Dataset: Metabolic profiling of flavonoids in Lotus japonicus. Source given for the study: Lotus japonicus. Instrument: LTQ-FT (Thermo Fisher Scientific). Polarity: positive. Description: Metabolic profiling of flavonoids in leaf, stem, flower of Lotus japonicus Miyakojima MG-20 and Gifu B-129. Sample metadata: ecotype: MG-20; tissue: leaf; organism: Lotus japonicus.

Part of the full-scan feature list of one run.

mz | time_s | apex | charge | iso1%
414.137 | 1365 | 6.4e3 | - | -
271.109 | 1366 | 1.2e4 | 2 | 31
425.146 | 1366 | 8.9e3 | - | -
614.171 | 1366 | 8.6e3 | - | -
576.149 | 1366 | 6.6e3 | - | -
425.643 | 1367 | 1.4e4 | - | -
300.084 | 1367 | 1.1e4 | - | -
275.103 | 1367 | 7.7e3 | - | -
610.270 | 1367 | 6.5e3 | - | -
552.708 | 1367 | 6.5e3 | - | -
325.137 | 1367 | 6.3e3 | - | -
285.114 | 1368 | 2.5e4 | - | -
261.625 | 1368 | 2.5e4 | 2 | 22
534.234 | 1368 | 2.2e4 | - | -
325.113 | 1368 | 1.5e4 | - | -
272.616 | 1368 | 1.5e4 | - | -
672.767 | 1368 | 1.3e4 | 2 | 43
275.105 | 1368 | 1.3e4 | - | -
612.174 | 1368 | 1.2e4 | - | -
275.106 | 1368 | 1.2e4 | - | -
803.344 | 1368 | 1.0e4 | - | -
809.331 | 1368 | 8.3e3 | - | -
684.767 | 1368 | 7.5e3 | - | -
555.193 | 1368 | 7.4e3 | 2 | 43
477.093 | 1368 | 7.2e3 | - | -
336.394 | 1368 | 6.6e3 | - | -
893.386 | 1368 | 6.5e3 | - | -
275.356 | 1368 | 6.3e3 | - | -
271.111 | 1369 | 2.7e4 | - | -
541.152 | 1369 | 2.2e4 | 1 | 21
549.211 | 1369 | 1.6e4 | 2 | 95
554.196 | 1369 | 1.6e4 | 2 | 38
553.706 | 1369 | 1.4e4 | - | -
680.770 | 1369 | 1.3e4 | 2 | 54
271.363 | 1369 | 1.3e4 | - | -
626.230 | 1369 | 1.1e4 | - | -
544.219 | 1369 | 1.0e4 | 2 | 50
419.150 | 1369 | 7.2e3 | - | -
448.139 | 1369 | 6.7e3 | - | -
424.644 | 1370 | 2.2e4 | - | -
308.000 | 1370 | 1.6e4 | 1 | 18
536.197 | 1370 | 1.5e4 | - | -
277.103 | 1370 | 7.5e3 | 2 | 48
411.657 | 1371 | 1.8e4 | 2 | 41
892.383 | 1371 | 1.6e4 | - | -
468.145 | 1371 | 1.5e4 | - | -
271.363 | 1371 | 1.1e4 | - | -
420.649 | 1371 | 8.5e3 | - | -
420.085 | 1371 | 8.2e3 | - | -
587.220 | 1371 | 7.1e3 | - | -
613.146 | 1371 | 7.0e3 | - | -
812.420 | 1371 | 6.9e3 | - | -
336.392 | 1371 | 6.6e3 | - | -
271.359 | 1371 | 6.5e3 | - | -
205.831 | 1371 | 6.4e3 | - | -
418.651 | 1371 | 6.2e3 | - | -
808.328 | 1372 | 1.8e4 | - | -
535.238 | 1372 | 8.2e3 | - | -
260.113 | 1373 | 7.7e3 | - | -
423.640 | 1373 | 6.6e3 | - | -
551.212 | 1374 | 2.1e4 | - | -
261.625 | 1374 | 1.8e4 | - | -
424.148 | 1374 | 1.4e4 | - | -
828.334 | 1374 | 9.3e3 | - | -
552.207 | 1374 | 8.6e3 | - | -
837.282 | 1374 | 7.4e3 | - | -
681.206 | 1374 | 7.0e3 | - | -
363.092 | 1375 | 6.6e3 | - | -
280.158 | 1376 | 1.1e4 | - | -
304.642 | 1376 | 8.0e3 | - | -
405.459 | 1376 | 6.2e3 | - | -
411.074 | 1378 | 7.4e3 | - | -
478.986 | 1379 | 8.5e3 | - | -
480.983 | 1379 | 7.7e3 | - | -
378.035 | 1380 | 2.3e4 | - | -
249.206 | 1380 | 1.6e4 | 1 | 18
308.000 | 1381 | 1.6e4 | - | -
309.997 | 1381 | 1.4e4 | - | -
818.981 | 1382 | 2.1e4 | 1 | 33
812.990 | 1382 | 1.6e4 | 1 | 29
235.180 | 1382 | 1.4e4 | - | -
540.612 | 1385 | 1.1e4 | 3 | 89
271.188 | 1389 | 1.6e4 | 1 | 18
474.165 | 1389 | 7.6e3 | 1 | 48
271.188 | 1399 | 1.9e4 | - | -
376.038 | 1404 | 2.3e4 | - | -
249.206 | 1405 | 1.5e4 | 1 | 21
309.997 | 1405 | 1.4e4 | - | -
235.180 | 1407 | 1.8e4 | - | -
573.178 | 1409 | 6.6e3 | - | -
818.981 | 1410 | 2.4e4 | 1 | 34
416.152 | 1410 | 9.2e3 | - | -
411.197 | 1410 | 7.3e3 | - | -
812.989 | 1411 | 1.9e4 | 1 | 27
249.206 | 1413 | 1.6e4 | - | -
601.210 | 1413 | 8.9e3 | 1 | 33
235.180 | 1414 | 1.7e4 | - | -
596.254 | 1414 | 1.0e4 | 1 | 29
308.000 | 1420 | 1.6e4 | - | -
271.188 | 1423 | 2.0e4 | - | -
378.035 | 1424 | 2.4e4 | - | -
309.997 | 1424 | 1.5e4 | - | -
249.206 | 1424 | 1.5e4 | - | -
562.341 | 1425 | 7.3e3 | - | -
235.180 | 1427 | 1.6e4 | 1 | 16
1119.724 | 1428 | 8.0e3 | - | -
308.000 | 1430 | 1.6e4 | 1 | 19
378.035 | 1432 | 2.6e4 | - | -
296.823 | 1432 | 1.2e4 | - | -
715.167 | 1432 | 6.8e3 | - | -
296.570 | 1433 | 9.6e3 | - | -
380.032 | 1433 | 8.7e3 | - | -
722.350 | 1433 | 6.2e3 | - | -
441.208 | 1433 | 6.2e3 | - | -
296.653 | 1434 | 1.5e4 | 3 | 32
508.550 | 1434 | 1.4e4 | - | -
719.155 | 1434 | 6.5e3 | - | -
296.654 | 1435 | 2.5e4 | - | -
355.884 | 1435 | 2.4e4 | - | -
355.985 | 1435 | 2.4e4 | - | -
508.693 | 1435 | 2.2e4 | - | -
508.980 | 1435 | 2.0e4 | - | -
296.821 | 1435 | 1.6e4 | - | -
356.085 | 1435 | 1.5e4 | - | -
355.784 | 1435 | 1.2e4 | 2 | 29
296.571 | 1435 | 1.2e4 | 3 | 72
355.981 | 1435 | 1.1e4 | - | -
889.429 | 1435 | 9.5e3 | 2 | 71
722.552 | 1435 | 9.3e3 | - | -
663.154 | 1435 | 9.2e3 | - | -
662.954 | 1435 | 9.2e3 | - | -
596.140 | 1435 | 9.1e3 | - | -
356.186 | 1435 | 8.7e3 | - | -
595.973 | 1435 | 8.6e3 | - | -
724.350 | 1435 | 8.4e3 | - | -
356.081 | 1435 | 8.0e3 | - | -
1186.609 | 1435 | 7.6e3 | - | -
237.325 | 1435 | 6.3e3 | - | -
593.797 | 1436 | 1.7e4 | - | -
355.881 | 1436 | 1.1e4 | - | -
1185.273 | 1436 | 8.1e3 | 3 | 206
714.966 | 1436 | 7.1e3 | - | -
509.266 | 1436 | 6.1e3 | - | -
509.123 | 1437 | 1.8e4 | - | -
889.680 | 1437 | 9.4e3 | - | -
719.557 | 1437 | 8.9e3 | - | -
724.750 | 1437 | 7.8e3 | - | -
604.126 | 1437 | 7.5e3 | - | -
444.855 | 1437 | 6.3e3 | - | -
722.751 | 1438 | 1.1e4 | - | -
895.203 | 1438 | 8.6e3 | - | -
602.294 | 1438 | 6.1e3 | - | -
296.737 | 1439 | 2.0e4 | - | -
235.180 | 1439 | 1.9e4 | - | -
355.785 | 1439 | 9.3e3 | - | -
296.905 | 1439 | 6.8e3 | - | -
719.357 | 1440 | 8.8e3 | - | -
296.571 | 1441 | 6.4e3 | - | -
795.194 | 1444 | 7.4e3 | - | -
773.213 | 1445 | 1.7e4 | 1 | 38
378.208 | 1448 | 1.0e4 | 3 | 49
873.894 | 1448 | 1.0e4 | 3 | 91
749.482 | 1450 | 8.5e3 | - | -
873.727 | 1450 | 6.3e3 | 3 | 139
235.180 | 1451 | 1.9e4 | 1 | 13
249.206 | 1456 | 2.1e4 | - | -
309.997 | 1456 | 1.7e4 | 1 | 19
317.563 | 1456 | 8.4e3 | - | -
529.096 | 1456 | 7.1e3 | 3 | 153
308.000 | 1457 | 1.6e4 | - | -
317.363 | 1457 | 6.1e3 | - | -
529.263 | 1458 | 1.3e4 | - | -
317.463 | 1458 | 9.9e3 | - | -
264.636 | 1458 | 6.4e3 | - | -
271.188 | 1459 | 2.3e4 | - | -
235.180 | 1459 | 2.0e4 | 1 | 17
529.774 | 1460 | 2.3e4 | - | -
634.711 | 1460 | 9.2e3 | - | -
635.313 | 1460 | 7.7e3 | - | -
317.564 | 1460 | 7.5e3 | - | -
635.728 | 1461 | 1.8e4 | - | -
271.188 | 1465 | 2.2e4 | - | -
309.997 | 1465 | 1.4e4 | - | -
795.194 | 1466 | 2.5e4 | 1 | 35
449.107 | 1466 | 7.0e3 | - | -
308.000 | 1469 | 1.5e4 | - | -
413.141 | 1469 | 6.9e3 | - | -
271.188 | 1474 | 1.9e4 | 1 | 21
309.997 | 1477 | 1.3e4 | - | -
626.229 | 1478 | 1.5e4 | 1 | 32
631.184 | 1480 | 7.4e3 | 1 | 36
249.206 | 1483 | 1.5e4 | - | -
376.038 | 1484 | 2.2e4 | - | -
813.291 | 1484 | 8.7e3 | 1 | 38
638.219 | 1486 | 1.6e4 | 1 | 41
821.404 | 1487 | 1.3e4 | - | -
1306.785 | 1487 | 8.3e3 | 1 | 46
870.277 | 1487 | 6.1e3 | 1 | 78
651.223 | 1488 | 2.2e4 | 1 | 29
675.189 | 1488 | 1.3e4 | - | -
